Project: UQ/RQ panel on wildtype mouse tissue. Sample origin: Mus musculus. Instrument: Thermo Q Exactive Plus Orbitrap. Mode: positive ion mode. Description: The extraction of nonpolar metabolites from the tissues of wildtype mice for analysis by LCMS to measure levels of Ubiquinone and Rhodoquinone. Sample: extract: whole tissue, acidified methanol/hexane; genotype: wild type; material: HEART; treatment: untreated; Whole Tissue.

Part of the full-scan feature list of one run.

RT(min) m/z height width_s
0.97 931.531 1.7e4 2
0.97 732.554 1.4e4 2
0.98 848.475 1.8e4 6
0.98 894.486 1.2e4 16
0.98 763.569 2.7e4 5
0.98 844.698 2.6e4 16
0.98 882.476 1.5e4 3
0.99 820.589 2.2e4 6
0.99 881.579 2.0e4 3
0.99 902.572 1.8e4 1
1.00 808.589 2.4e4 13
1.00 881.568 1.5e4 2
1.00 870.697 1.9e4 74
1.00 732.547 1.5e4 3
1.01 832.512 1.7e4 23
1.01 858.518 1.4e4 2
1.01 601.520 2.4e4 16
1.02 813.547 3.3e4 2
1.02 722.507 1.8e4 7
1.02 957.529 1.3e4 13
1.02 852.513 1.7e4 7
1.02 730.554 1.3e4 5
1.02 839.553 1.2e4 9
1.02 804.556 1.3e4 16
1.03 907.598 1.5e4 3
1.03 931.532 1.5e4 2
1.03 688.522 1.9e4 4
1.03 753.557 1.7e4 35
1.03 908.528 1.5e4 12
1.04 601.525 1.9e4 1
1.04 902.566 1.4e4 1
1.04 838.534 2.6e4 11
1.04 678.478 1.8e4 8
1.04 841.566 1.9e4 8
1.04 882.465 1.6e4 3
1.05 644.494 2.3e4 5
1.05 902.588 1.9e4 2
1.05 846.632 1.3e4 4
1.05 848.476 1.7e4 15
1.05 933.535 1.3e4 1
1.05 780.553 1.3e4 1
1.05 854.546 1.8e4 7
1.05 834.524 1.3e4 3
1.06 878.547 1.3e4 2
1.06 932.529 1.3e4 4
1.06 601.528 1.9e4 2
1.06 793.318 1.9e4 1
1.07 601.514 1.7e4 4
1.07 817.549 1.3e4 6
1.07 877.502 2.0e4 2
1.07 634.452 1.9e4 5
1.08 902.591 1.9e4 2
1.08 931.519 1.7e4 4
1.08 907.596 1.4e4 2
1.09 600.468 2.2e4 4
1.10 862.528 1.7e4 18
1.10 793.249 1.9e4 4
1.11 600.475 1.3e4 2
1.11 878.565 1.3e4 2
1.11 763.611 2.5e4 1
1.12 601.524 2.1e4 3
1.12 902.592 1.6e4 2
1.14 881.577 1.4e4 2
1.14 793.320 1.8e4 1
1.14 860.518 1.8e4 2
1.16 902.576 1.7e4 1
1.16 738.541 1.2e4 11
1.17 902.597 1.5e4 1
1.17 702.536 2.0e4 6
1.18 852.514 1.6e4 9
1.18 854.548 1.6e4 2
1.18 845.680 1.3e4 11
1.18 817.548 1.2e4 3
1.18 658.507 1.8e4 6
1.18 881.596 1.8e4 1
1.18 793.250 2.0e4 7
1.18 890.583 1.8e4 16
1.18 902.569 1.4e4 1
1.18 846.632 1.3e4 3
1.19 793.320 1.6e4 1
1.20 763.613 2.7e4 1
1.20 902.590 1.7e4 1
1.20 801.685 1.6e4 5
1.21 878.551 1.3e4 3
1.21 614.483 3.0e4 2
1.21 838.533 2.7e4 36
1.21 881.580 1.6e4 1
1.21 912.559 1.4e4 40
1.21 767.545 1.9e4 94
1.21 907.597 1.4e4 3
1.21 722.508 1.3e4 3
1.22 877.505 2.4e4 15
1.22 601.520 2.2e4 36
1.22 928.583 1.2e4 8
1.22 820.587 2.5e4 19
1.22 680.478 1.8e4 5
1.22 902.567 1.4e4 2
1.22 882.460 1.3e4 3
1.23 811.620 2.4e4 7
1.23 844.697 2.5e4 14
